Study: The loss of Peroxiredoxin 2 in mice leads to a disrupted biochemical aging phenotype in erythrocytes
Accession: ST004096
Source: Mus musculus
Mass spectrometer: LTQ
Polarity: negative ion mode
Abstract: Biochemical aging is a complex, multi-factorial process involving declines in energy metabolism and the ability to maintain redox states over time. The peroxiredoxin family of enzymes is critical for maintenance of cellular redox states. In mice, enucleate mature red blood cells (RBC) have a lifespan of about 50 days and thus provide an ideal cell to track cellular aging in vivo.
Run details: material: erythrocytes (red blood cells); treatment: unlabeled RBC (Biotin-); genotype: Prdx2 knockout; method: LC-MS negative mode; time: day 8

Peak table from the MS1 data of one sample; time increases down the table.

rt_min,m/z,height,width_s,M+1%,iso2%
5.49,177.2,7.9e3,8,-,-
5.49,453.2,6.5e3,4,-,-
5.49,869.0,6.1e3,4,-,-
5.49,477.3,5.8e3,6,-,-
5.49,594.5,5.1e3,5,-,-
5.49,640.0,4.6e3,3,-,-
5.49,895.6,4.5e3,2,-,-
5.49,266.5,3.5e3,3,-,-
5.49,724.6,3.4e3,4,-,-
5.49,374.8,1.3e4,4,-,-
5.49,425.3,1.1e4,5,-,-
5.49,680.5,1.1e4,3,-,-
5.49,176.2,9.1e3,4,-,-
5.49,454.7,9.0e3,4,-,-
5.49,335.3,8.7e3,5,-,-
5.49,274.8,6.0e3,4,-,-
5.49,538.6,5.7e3,4,-,-
5.49,605.6,5.6e3,3,-,-
5.49,593.6,4.8e3,9,-,-
5.50,804.5,1.1e4,4,-,-
5.50,884.5,9.3e3,3,-,-
5.50,440.4,8.7e3,2,-,-
5.50,647.7,7.8e3,4,-,-
5.50,902.6,7.6e3,3,-,-
5.50,660.6,6.9e3,8,-,-
5.50,384.2,3.5e3,2,-,-
5.50,146.2,1.4e4,8,-,-
5.50,439.4,1.3e4,2,-,-
5.50,370.5,1.3e4,6,-,-
5.50,561.8,1.1e4,6,-,-
5.50,859.4,9.7e3,2,-,-
5.50,438.4,9.0e3,1,-,-
5.50,341.7,8.7e3,3,-,-
5.50,492.4,8.0e3,7,-,-
5.50,424.4,7.4e3,10,-,-
5.50,720.7,6.5e3,4,-,-
5.50,609.6,5.4e3,2,-,-
5.50,497.2,5.0e3,7,-,-
5.50,840.6,3.5e3,4,-,-
5.50,497.8,3.4e3,2,-,-
5.50,428.2,3.1e3,2,-,-
5.51,627.0,1.5e4,2,55,-
5.51,494.8,1.2e4,1,-,-
5.51,162.2,1.2e4,15,-,-
5.51,903.6,1.1e4,2,-,-
5.51,393.5,1.1e4,3,-,-
5.51,433.5,9.7e3,5,-,-
5.51,537.8,9.5e3,3,-,-
5.51,870.4,8.9e3,3,-,-
5.51,727.3,8.9e3,2,-,-
5.51,551.5,8.5e3,4,-,-
5.51,855.6,7.1e3,6,-,-
5.51,889.3,6.5e3,5,-,-
5.51,427.2,5.4e3,3,-,-
5.52,464.5,1.0e4,6,-,-
5.52,356.4,8.1e3,7,-,-
5.52,695.9,6.7e3,4,-,-
5.52,802.3,6.2e3,4,-,-
5.52,289.1,5.7e3,5,-,-
5.52,323.1,5.6e3,2,-,-
5.52,264.3,5.2e3,3,-,-
5.52,521.2,3.8e3,3,-,-
5.52,849.4,1.3e4,3,-,-
5.52,555.5,1.2e4,3,-,-
5.52,358.5,1.2e4,5,-,-
5.52,886.1,8.6e3,9,-,-
5.52,193.2,6.6e3,4,-,-
5.52,188.3,6.6e3,5,-,-
5.52,625.8,5.1e3,1,-,-
5.52,408.7,4.9e3,4,-,-
5.52,624.7,4.2e3,3,-,-
5.52,240.3,4.0e3,2,-,-
5.52,918.8,3.9e3,4,-,-
5.53,300.3,1.4e4,7,-,-
5.53,374.3,1.1e4,6,-,-
5.53,138.2,9.6e3,7,-,-
5.53,348.4,8.7e3,3,-,-
5.53,498.4,8.6e3,1,-,-
5.53,719.6,7.4e3,6,-,-
5.53,226.2,6.6e3,6,-,-
5.53,449.4,5.5e3,2,-,-
5.53,643.6,4.1e3,3,-,-
5.53,341.3,1.3e4,2,-,-
5.53,366.3,1.2e4,2,-,-
5.53,174.2,1.1e4,7,-,-
5.53,870.1,9.2e3,5,-,-
5.53,170.2,8.8e3,6,-,-
5.53,856.5,7.0e3,2,-,-
5.53,882.2,6.3e3,3,-,-
5.53,587.4,5.6e3,2,-,-
5.53,659.8,5.2e3,3,-,-
5.53,776.9,5.0e3,3,-,-
5.53,384.7,3.8e3,2,-,-
5.53,721.5,3.5e3,3,-,-
5.53,795.6,3.3e3,3,-,-
5.53,486.6,2.5e3,3,-,-
5.54,381.4,1.1e4,6,-,-
5.54,456.8,7.4e3,2,-,-
5.54,620.7,6.1e3,3,-,-
5.54,462.2,5.9e3,3,-,-
5.54,736.4,4.0e3,2,-,-
5.54,204.3,3.9e3,3,-,-
5.54,604.6,3.9e3,3,-,-
5.54,615.1,3.2e3,5,-,-
5.55,120.1,1.3e4,7,-,-
5.55,815.5,7.8e3,7,-,-
5.55,463.4,7.3e3,8,-,-
5.55,569.8,7.0e3,4,-,-
5.55,568.7,6.9e3,1,-,-
5.55,291.4,6.3e3,2,-,-
5.55,848.3,1.4e4,9,-,-
5.55,772.7,1.2e4,3,-,-
5.55,323.4,8.9e3,1,-,-
5.55,371.6,7.8e3,3,-,-
5.55,273.3,7.2e3,3,-,-
5.55,457.3,6.5e3,4,-,-
5.55,375.8,4.9e3,4,-,-
5.55,630.7,3.9e3,2,-,-
5.55,899.2,2.1e3,3,-,-
5.56,330.2,1.5e4,5,-,-
5.56,459.4,1.5e4,4,-,-
5.56,460.6,1.2e4,3,-,-
5.56,885.8,1.1e4,1,-,-
5.56,622.7,9.3e3,2,-,-
5.56,610.7,4.8e3,3,-,-
5.56,850.2,3.5e3,3,-,-
5.57,328.5,1.3e4,3,-,-
5.57,141.1,1.3e4,5,-,-
5.57,817.5,1.1e4,4,-,-
5.57,427.2,9.8e3,3,-,-
5.57,343.5,7.8e3,5,-,-
5.57,645.6,7.7e3,5,-,-
5.57,731.5,7.5e3,6,-,-
5.57,160.2,6.9e3,9,-,-
5.57,481.2,6.0e3,3,-,-
5.57,805.6,5.7e3,4,-,-
5.57,368.4,5.6e3,4,-,-
5.57,562.7,4.9e3,4,-,-
5.57,391.4,4.4e3,3,-,-
5.57,401.9,3.8e3,3,-,-
5.57,260.1,3.7e3,3,-,-
5.57,710.5,3.1e3,3,-,-
5.57,830.0,1.4e4,3,-,-
5.57,125.2,1.2e4,11,-,-
5.57,208.2,1.1e4,5,-,-
5.57,771.7,1.0e4,5,-,-
5.57,407.5,7.7e3,3,-,-
5.57,275.2,5.7e3,3,-,-
5.57,224.1,5.0e3,4,-,-
5.57,888.7,4.7e3,2,-,-
5.57,411.6,4.2e3,4,-,-
5.57,470.2,4.1e3,3,-,-
5.57,733.6,2.7e3,3,-,-
5.58,859.2,1.3e4,4,-,-
5.58,464.4,8.8e3,5,-,-
5.58,761.6,8.8e3,8,-,-
5.58,593.7,6.7e3,3,-,-
5.58,809.3,5.8e3,2,-,-
5.58,354.5,5.6e3,9,-,-
5.58,706.1,4.8e3,4,-,-
5.58,411.3,4.4e3,4,-,-
5.58,662.6,3.6e3,2,-,-
5.58,823.1,3.4e3,3,-,-
5.58,110.2,3.0e3,4,-,-
5.59,647.9,1.1e4,4,-,-
5.59,479.4,9.9e3,4,-,-
5.59,863.3,8.5e3,8,-,-
5.59,154.3,6.8e3,8,-,-
5.59,842.3,5.9e3,2,84,-
5.59,238.3,4.2e3,12,-,-
5.59,453.3,4.2e3,3,-,-
5.59,262.3,3.4e3,6,-,-
5.59,717.7,1.5e4,6,-,-
5.59,846.4,1.4e4,5,-,-
5.59,608.7,6.8e3,5,-,-
5.59,429.1,5.3e3,8,-,-
5.60,197.3,1.3e4,12,-,-
5.60,762.5,1.2e4,4,-,-
5.60,358.4,1.2e4,3,-,-
5.60,742.6,1.1e4,4,-,-
5.60,862.8,1.1e4,3,-,-
5.60,181.2,1.0e4,7,-,-
5.60,435.6,9.2e3,2,-,-
5.60,595.0,9.1e3,2,-,-
5.60,383.4,8.1e3,5,-,-
5.60,641.8,8.0e3,4,-,-
5.60,553.4,5.9e3,2,-,-
5.61,430.3,1.3e4,1,-,-
5.61,412.3,1.2e4,2,-,-
5.61,348.3,1.2e4,3,-,-
5.61,418.4,1.2e4,16,-,-
5.61,567.6,9.8e3,2,-,-
5.61,868.2,9.2e3,5,-,-
5.61,377.2,8.3e3,3,-,-
5.61,575.4,8.3e3,3,-,-
5.61,903.9,7.8e3,3,-,-
5.61,716.5,7.4e3,7,-,-
5.61,384.4,6.9e3,6,-,-
5.61,826.4,6.7e3,6,-,-
5.61,767.4,6.6e3,4,-,-
